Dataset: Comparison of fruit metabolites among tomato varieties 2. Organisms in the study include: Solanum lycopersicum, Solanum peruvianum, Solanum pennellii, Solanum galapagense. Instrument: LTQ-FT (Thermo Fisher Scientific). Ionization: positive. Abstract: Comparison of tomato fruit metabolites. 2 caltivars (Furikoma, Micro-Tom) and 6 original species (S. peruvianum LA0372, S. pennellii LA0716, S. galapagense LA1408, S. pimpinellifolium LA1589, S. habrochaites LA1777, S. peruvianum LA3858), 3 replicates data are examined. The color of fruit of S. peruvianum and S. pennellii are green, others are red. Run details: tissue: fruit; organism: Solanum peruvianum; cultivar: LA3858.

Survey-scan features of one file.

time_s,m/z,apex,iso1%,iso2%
1155,1446.656,5.2e5,97,25
1155,1447.158,2.6e5,193,-
1155,533.776,1.9e5,47,-
1155,1066.550,1.6e5,71,20
1155,610.398,1.6e5,37,-
1155,1446.573,1.0e5,82,-
1159,378.036,3.4e5,14,-
1159,515.205,1.6e5,-,-
1161,238.072,9.7e4,-,-
1164,235.181,4.2e5,-,-
1164,380.034,1.0e5,-,-
1166,1285.101,7.3e5,145,-
1166,1284.535,1.9e5,69,24
1166,856.730,1.5e5,119,-
1166,830.450,1.4e5,-,-
1166,1285.037,1.2e5,115,-
1166,644.304,8.9e4,-,-
1168,533.261,1.9e5,-,-
1170,525.781,1.1e5,-,-
1170,641.793,8.9e4,-,-
1172,635.810,1.2e6,61,-
1172,814.464,1.1e6,45,8
1172,1270.625,7.7e5,75,-
1172,1277.613,3.2e5,148,-
1172,1270.554,1.6e5,-,-
1172,644.323,1.2e5,-,-
1172,652.410,1.1e5,-,-
1172,594.405,1.1e5,-,-
1172,852.076,1.1e5,114,-
1172,554.783,8.3e4,-,-
1176,376.040,3.2e5,-,-
1179,553.777,2.1e5,54,-
1179,650.395,1.7e5,-,-
1179,1106.553,1.1e5,-,-
1183,1284.602,5.6e6,85,21
1183,1285.104,4.2e6,113,-
1183,828.443,2.3e6,44,11
1183,642.801,2.1e6,60,-
1183,856.733,2.9e5,161,-
1183,561.774,2.3e5,45,-
